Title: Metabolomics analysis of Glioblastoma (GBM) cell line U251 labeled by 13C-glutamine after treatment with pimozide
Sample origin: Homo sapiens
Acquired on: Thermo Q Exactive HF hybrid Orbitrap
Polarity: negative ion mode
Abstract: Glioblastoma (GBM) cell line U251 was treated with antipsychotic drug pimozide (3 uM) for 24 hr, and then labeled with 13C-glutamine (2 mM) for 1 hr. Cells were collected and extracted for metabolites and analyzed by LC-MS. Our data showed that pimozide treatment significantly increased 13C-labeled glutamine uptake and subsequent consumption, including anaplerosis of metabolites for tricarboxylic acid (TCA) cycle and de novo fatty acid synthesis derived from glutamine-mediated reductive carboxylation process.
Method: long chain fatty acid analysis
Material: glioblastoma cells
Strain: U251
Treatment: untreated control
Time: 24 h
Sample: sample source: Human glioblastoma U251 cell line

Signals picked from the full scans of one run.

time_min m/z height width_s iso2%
16.19 319.241 4.5e5 3 32
16.19 650.460 4.8e5 3 16
16.20 589.519 1.1e6 4 -
16.20 321.281 4.8e5 3 -
16.27 481.333 4.1e5 3 8
16.29 341.270 5.6e5 3 3
16.33 369.302 7.3e5 3 -
16.44 761.549 3.8e5 3 17
16.46 309.280 9.9e6 3 5
16.46 355.286 5.7e5 3 6
16.46 719.537 6.4e6 4 12
16.46 733.553 3.0e6 4 13
16.55 669.460 6.1e5 3 12
16.55 239.060 6.5e5 3 -
16.61 359.296 1.8e6 3 8
16.63 349.242 3.5e5 6 -
16.72 794.558 4.4e5 3 15
16.74 721.552 6.1e5 3 15
16.77 745.553 5.3e6 4 12
16.77 759.569 2.4e6 4 13
16.79 383.317 4.5e5 3 -
16.80 335.296 1.5e6 3 6
16.80 385.312 5.9e5 3 8
16.82 297.280 5.8e5 3 2
16.89 335.296 1.3e6 3 6
16.98 466.427 4.6e5 3 6
17.02 733.553 1.9e6 3 11
17.02 747.568 8.4e5 3 13
17.14 745.553 5.5e5 3 -
17.15 361.312 9.6e5 3 7
17.35 480.443 1.1e6 3 6
17.36 747.568 4.2e5 3 18
17.42 311.296 2.4e6 3 3
17.43 722.501 2.8e6 4 14
17.43 736.516 1.2e6 4 15
17.49 746.500 9.3e5 3 -
17.49 760.517 4.3e5 3 17
17.49 397.333 6.6e5 3 4
17.51 387.328 9.9e5 2 9
17.55 747.568 4.6e6 5 12
17.55 762.588 9.4e5 5 -
17.56 761.585 2.1e6 5 -
17.61 337.312 2.3e6 3 5
17.69 749.520 1.0e6 8 -
17.69 762.532 9.4e5 8 18
17.70 750.523 3.9e5 8 -
17.71 748.517 2.3e6 8 -
17.72 772.517 8.0e5 6 -
17.72 786.533 3.4e5 6 -
17.74 494.459 1.4e6 3 6
17.80 749.585 9.4e5 3 -
17.81 750.589 4.2e5 3 -
17.81 763.601 3.9e5 3 14
17.89 363.327 7.8e5 3 8
17.97 710.479 6.7e5 3 13
17.97 325.312 7.4e5 2 3
17.97 760.560 7.3e5 3 11
17.97 393.299 4.0e5 2 -
17.98 760.494 1.2e6 3 15
17.99 686.479 1.2e6 3 13
18.01 283.265 1.1e6 4 -
18.01 255.233 9.1e5 4 2
18.01 351.252 6.0e5 4 -
18.01 323.221 4.2e5 4 -
18.01 186.114 5.3e5 5 -
18.02 566.480 3.7e5 2 21
18.02 552.464 1.2e6 2 20
18.11 788.548 8.5e5 7 18
18.12 774.533 2.1e6 7 17
18.12 313.079 5.7e5 3 -
18.17 762.533 4.1e5 4 16
18.32 465.305 3.5e5 6 8
18.39 751.536 7.7e5 4 -
18.39 765.552 3.5e5 4 -
18.40 750.533 1.7e6 4 -
18.40 764.548 7.6e5 4 -
18.45 774.532 6.9e5 3 -
18.45 788.548 4.2e5 5 -
18.48 339.327 1.1e6 3 3
18.49 425.364 3.4e5 3 5
18.60 365.343 1.8e6 3 6
18.69 776.548 1.1e6 14 -
18.69 790.564 5.7e5 14 -
18.74 554.480 3.5e5 3 24
18.83 489.278 7.3e5 6 6
19.00 746.515 6.4e5 4 14
19.06 764.527 7.0e5 4 14
19.22 722.516 9.3e5 4 12
19.26 778.564 3.5e5 4 15
19.40 367.359 5.5e5 3 -
19.41 748.533 3.7e5 8 -
19.71 766.543 6.2e5 5 14
19.72 742.542 1.2e6 2 13
19.76 581.527 7.7e5 11 -
19.76 595.543 5.1e5 10 -
20.17 395.390 3.6e5 3 -
20.46 609.560 1.9e6 3 10
20.46 626.549 3.6e5 4 10
20.46 623.575 1.3e6 3 -
20.46 606.559 5.3e5 3 -
